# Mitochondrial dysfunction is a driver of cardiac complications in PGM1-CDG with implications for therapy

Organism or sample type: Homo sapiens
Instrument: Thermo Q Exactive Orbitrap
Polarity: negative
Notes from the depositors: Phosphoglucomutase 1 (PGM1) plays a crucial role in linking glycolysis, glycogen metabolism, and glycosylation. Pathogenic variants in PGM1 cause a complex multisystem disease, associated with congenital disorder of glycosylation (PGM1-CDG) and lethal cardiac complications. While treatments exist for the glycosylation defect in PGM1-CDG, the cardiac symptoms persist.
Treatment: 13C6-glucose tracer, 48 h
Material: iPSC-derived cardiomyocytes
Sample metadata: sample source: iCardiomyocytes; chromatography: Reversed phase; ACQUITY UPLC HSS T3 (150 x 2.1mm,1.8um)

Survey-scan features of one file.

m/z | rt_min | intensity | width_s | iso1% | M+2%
212.075 | 18.54 | 1.2e7 | 11 | - | -
130.944 | 18.57 | 1.2e7 | 5 | - | -
119.035 | 18.57 | 5.2e6 | 5 | - | -
99.045 | 18.61 | 1.0e6 | 88 | - | -
130.944 | 18.63 | 1.2e7 | 3 | - | -
87.045 | 18.66 | 1.7e7 | 2 | - | -
130.944 | 18.66 | 1.2e7 | 6 | - | -
240.124 | 18.66 | 7.9e5 | 37 | - | -
119.035 | 18.67 | 4.3e6 | 2 | - | -
141.092 | 18.67 | 3.5e6 | 16 | - | -
171.066 | 18.67 | 2.7e6 | 20 | 8 | -
119.035 | 18.72 | 4.7e6 | 3 | - | -
212.075 | 18.73 | 1.2e7 | 67 | - | -
132.923 | 18.75 | 3.4e6 | 14 | - | -
143.071 | 18.75 | 1.5e6 | 44 | 8 | -
130.944 | 18.77 | 1.2e7 | 2 | - | -
130.944 | 18.82 | 1.2e7 | 4 | - | -
159.103 | 18.84 | 4.8e6 | 27 | - | -
132.923 | 18.84 | 3.6e6 | 5 | - | -
96.970 | 18.84 | 2.3e6 | 139 | - | -
147.030 | 18.84 | 2.2e6 | 33 | - | -
230.139 | 18.84 | 8.3e5 | 25 | 12 | -
130.944 | 18.89 | 1.3e7 | 5 | - | -
193.026 | 18.95 | 1.2e6 | 33 | - | -
186.113 | 18.96 | 4.3e6 | 35 | 10 | -
147.030 | 18.97 | 2.0e6 | 3 | - | -
355.259 | 19.04 | 8.2e5 | 28 | - | -
210.150 | 19.05 | 2.9e6 | 24 | 13 | -
185.082 | 19.06 | 9.3e5 | 34 | - | -
401.338 | 19.07 | 6.6e5 | 26 | - | -
284.223 | 19.09 | 9.8e5 | 28 | - | -
289.101 | 19.13 | 1.1e6 | 18 | 19 | -
357.275 | 19.13 | 8.5e5 | 28 | - | -
132.923 | 19.14 | 4.7e6 | 19 | - | -
181.009 | 19.14 | 5.2e5 | 17 | - | -
113.022 | 19.15 | 1.0e6 | 93 | - | -
130.944 | 19.16 | 1.6e7 | 7 | - | -
333.090 | 19.16 | 7.5e5 | 18 | - | -
295.202 | 19.20 | 8.3e5 | 24 | - | -
147.030 | 19.24 | 1.4e6 | 14 | - | -
328.088 | 19.27 | 2.6e6 | 22 | - | -
347.060 | 19.27 | 1.2e6 | 20 | - | -
110.025 | 19.27 | 8.2e5 | 24 | - | -
307.068 | 19.28 | 1.6e6 | 21 | - | -
305.061 | 19.28 | 1.6e6 | 22 | - | -
324.075 | 19.29 | 1.7e7 | 22 | - | -
323.071 | 19.29 | 1.1e7 | 23 | - | -
325.078 | 19.29 | 1.0e7 | 22 | - | -
326.081 | 19.29 | 8.4e6 | 22 | - | -
302.051 | 19.29 | 6.0e6 | 23 | 22 | -
327.085 | 19.29 | 4.8e6 | 23 | - | -
342.043 | 19.29 | 4.5e6 | 20 | 23 | -
304.058 | 19.29 | 3.5e6 | 22 | - | -
344.050 | 19.29 | 2.7e6 | 19 | - | -
306.064 | 19.29 | 2.4e6 | 22 | - | -
346.056 | 19.29 | 2.0e6 | 19 | - | -
329.092 | 19.29 | 1.3e6 | 22 | 34 | -
345.053 | 19.29 | 1.2e6 | 20 | - | -
308.071 | 19.29 | 1.2e6 | 22 | - | -
348.063 | 19.29 | 1.0e6 | 18 | - | -
309.075 | 19.30 | 7.8e5 | 22 | - | -
349.067 | 19.30 | 6.0e5 | 20 | - | -
240.051 | 19.31 | 9.8e5 | 23 | - | -
141.092 | 19.31 | 6.0e6 | 38 | - | -
345.275 | 19.35 | 5.1e5 | 28 | 28 | -
132.923 | 19.37 | 5.0e6 | 20 | - | -
368.153 | 19.37 | 2.2e6 | 9 | 13 | -
101.934 | 19.37 | 1.1e6 | 113 | - | -
100.934 | 19.38 | 8.7e6 | 58 | - | -
223.020 | 19.38 | 5.4e6 | 41 | 6 | -
145.087 | 19.38 | 3.3e6 | 272 | - | -
156.991 | 19.39 | 1.2e6 | 50 | - | -
169.048 | 19.39 | 1.2e6 | 76 | - | -
201.025 | 19.40 | 1.3e7 | 25 | 6 | 15
127.001 | 19.40 | 3.5e6 | 66 | 3 | -
305.022 | 19.40 | 1.4e6 | 17 | 11 | -
187.010 | 19.40 | 9.8e5 | 22 | 14 | -
365.031 | 19.40 | 8.9e5 | 13 | - | -
236.992 | 19.40 | 6.0e5 | 21 | - | -
283.028 | 19.41 | 4.2e6 | 15 | 5 | 14
202.026 | 19.41 | 1.8e6 | 21 | 16 | -
229.056 | 19.41 | 6.1e5 | 21 | - | -
209.004 | 19.41 | 5.9e5 | 24 | - | -
269.012 | 19.41 | 5.3e5 | 15 | - | -
197.043 | 19.41 | 5.1e5 | 58 | - | -
299.005 | 19.42 | 1.8e6 | 8 | - | -
202.987 | 19.42 | 6.2e5 | 32 | - | -
183.027 | 19.43 | 5.2e5 | 65 | - | -
217.003 | 19.46 | 8.5e6 | 37 | - | -
299.005 | 19.46 | 1.9e6 | 19 | - | -
169.012 | 19.46 | 1.4e6 | 66 | - | -
317.976 | 19.46 | 1.3e6 | 49 | - | -
185.043 | 19.46 | 1.1e6 | 60 | - | -
316.978 | 19.46 | 1.0e6 | 42 | - | -
118.927 | 19.46 | 7.5e5 | 109 | - | -
189.008 | 19.48 | 1.0e6 | 38 | - | -
352.157 | 19.49 | 1.1e6 | 25 | 16 | -
257.150 | 19.49 | 6.1e5 | 24 | - | -
147.030 | 19.50 | 8.2e5 | 7 | - | -
218.006 | 19.50 | 5.4e5 | 35 | - | -
155.002 | 19.51 | 3.0e6 | 128 | - | -
244.155 | 19.51 | 2.4e6 | 31 | 14 | -
235.973 | 19.54 | 4.0e6 | 80 | - | -
117.929 | 19.54 | 3.0e6 | 139 | - | -
114.934 | 19.54 | 1.4e6 | 157 | - | -
221.139 | 19.54 | 1.1e6 | 62 | - | -
171.066 | 19.58 | 1.7e6 | 36 | - | -
132.923 | 19.59 | 4.9e6 | 8 | - | -
121.029 | 19.59 | 2.9e6 | 357 | - | -
99.082 | 19.59 | 1.6e6 | 27 | - | -
234.976 | 19.60 | 7.8e6 | 70 | - | -
141.092 | 19.62 | 1.0e7 | 17 | - | -
238.108 | 19.62 | 1.4e6 | 24 | 14 | -
208.950 | 19.63 | 7.9e5 | 65 | - | -
147.030 | 19.65 | 1.1e6 | 8 | - | -
260.186 | 19.65 | 6.7e5 | 52 | - | -
141.092 | 19.66 | 1.1e7 | 2 | - | -
157.087 | 19.66 | 7.9e6 | 13 | - | -
116.921 | 19.67 | 5.0e6 | 133 | - | -
99.926 | 19.67 | 3.3e6 | 200 | - | -
117.919 | 19.67 | 1.2e6 | 287 | - | -
113.926 | 19.69 | 2.3e6 | 298 | - | -
100.934 | 19.70 | 8.9e6 | 35 | - | -
132.923 | 19.70 | 5.3e6 | 42 | - | -
163.040 | 19.70 | 1.3e6 | 30 | - | -
133.924 | 19.70 | 6.3e5 | 127 | - | -
212.093 | 19.70 | 5.6e5 | 124 | - | -
203.129 | 19.71 | 1.6e6 | 71 | - | -
481.977 | 19.71 | 1.3e6 | 37 | - | -
236.971 | 19.72 | 3.0e6 | 72 | - | -
141.092 | 19.74 | 1.2e7 | 5 | - | -
157.087 | 19.74 | 9.7e6 | 22 | 9 | -
239.090 | 19.75 | 7.8e5 | 25 | - | -
579.027 | 19.76 | 1.5e6 | 14 | 23 | 17
585.047 | 19.76 | 1.4e6 | 14 | 32 | 25
584.044 | 19.76 | 1.1e6 | 14 | - | -
590.064 | 19.76 | 8.1e5 | 14 | 27 | 24
212.075 | 19.81 | 1.1e7 | 4 | - | -
199.097 | 19.84 | 5.4e5 | 34 | - | -
147.030 | 19.88 | 1.4e6 | 13 | - | -
187.097 | 19.89 | 4.5e6 | 24 | 10 | -
212.075 | 19.90 | 1.2e7 | 22 | - | -
147.030 | 19.90 | 1.6e6 | 2 | - | -
200.166 | 19.93 | 6.3e5 | 86 | - | -
147.030 | 19.95 | 1.5e6 | 2 | - | -
113.097 | 19.97 | 1.1e7 | 8 | - | -
272.186 | 19.97 | 7.0e5 | 42 | - | -
198.113 | 19.99 | 1.6e6 | 34 | 11 | -
214.181 | 20.00 | 2.6e6 | 116 | - | -
122.025 | 20.02 | 2.5e6 | 350 | - | -
228.160 | 20.02 | 2.3e6 | 128 | - | -
147.030 | 20.03 | 1.6e6 | 6 | - | -
141.092 | 20.04 | 1.7e7 | 5 | - | -
113.097 | 20.04 | 1.5e7 | 16 | 8 | -
159.103 | 20.04 | 7.3e6 | 70 | - | -
119.035 | 20.04 | 5.4e6 | 121 | - | -
114.092 | 20.04 | 1.1e6 | 55 | - | -
209.067 | 20.05 | 1.5e6 | 61 | - | -
108.996 | 20.06 | 6.8e5 | 30 | - | -
195.100 | 20.08 | 1.5e6 | 22 | - | -
147.030 | 20.08 | 1.5e6 | 3 | - | -
222.150 | 20.11 | 8.9e5 | 46 | 16 | -
286.238 | 20.12 | 2.1e6 | 41 | - | -
185.129 | 20.17 | 5.3e5 | 32 | - | -
186.113 | 20.18 | 4.1e6 | 25 | 9 | -
274.166 | 20.18 | 2.1e6 | 37 | - | -
159.122 | 20.18 | 5.2e5 | 107 | - | -
115.040 | 20.21 | 6.1e6 | 129 | - | -
184.098 | 20.22 | 1.7e6 | 29 | 10 | -
144.103 | 20.22 | 1.0e6 | 67 | - | -
240.124 | 20.22 | 7.0e5 | 71 | 15 | -
169.087 | 20.23 | 2.3e6 | 37 | - | -
125.097 | 20.23 | 1.6e6 | 31 | - | -
135.045 | 20.23 | 6.8e5 | 24 | - | -
527.000 | 20.27 | 6.3e5 | 38 | - | -
270.207 | 20.27 | 5.7e5 | 72 | - | -
212.075 | 20.29 | 1.2e7 | 7 | - | -
171.103 | 20.29 | 4.8e6 | 28 | - | -
200.129 | 20.30 | 3.4e6 | 23 | 11 | -
521.984 | 20.30 | 1.3e6 | 41 | - | -
489.985 | 20.30 | 1.1e6 | 27 | - | -
504.943 | 20.30 | 8.4e5 | 32 | - | -
486.975 | 20.31 | 6.2e5 | 24 | - | -
214.108 | 20.32 | 1.9e6 | 38 | 11 | -
482.961 | 20.33 | 9.1e6 | 30 | - | -
487.978 | 20.33 | 4.7e6 | 29 | 28 | -
485.971 | 20.33 | 5.1e5 | 25 | - | -
182.119 | 20.34 | 9.7e5 | 57 | - | -
483.965 | 20.36 | 1.1e6 | 29 | - | -
159.103 | 20.38 | 9.0e6 | 14 | - | -
87.009 | 20.38 | 8.4e6 | 149 | - | -
103.040 | 20.38 | 6.6e6 | 175 | - | -
101.024 | 20.38 | 6.0e6 | 165 | - | -
240.124 | 20.39 | 7.9e5 | 10 | - | -
168.067 | 20.40 | 8.0e5 | 61 | - | -
484.967 | 20.40 | 5.3e5 | 27 | - | -
202.108 | 20.42 | 2.8e6 | 129 | - | -
298.238 | 20.42 | 5.5e5 | 21 | - | -
212.075 | 20.44 | 1.3e7 | 22 | - | -
256.228 | 20.44 | 1.6e6 | 23 | 18 | -
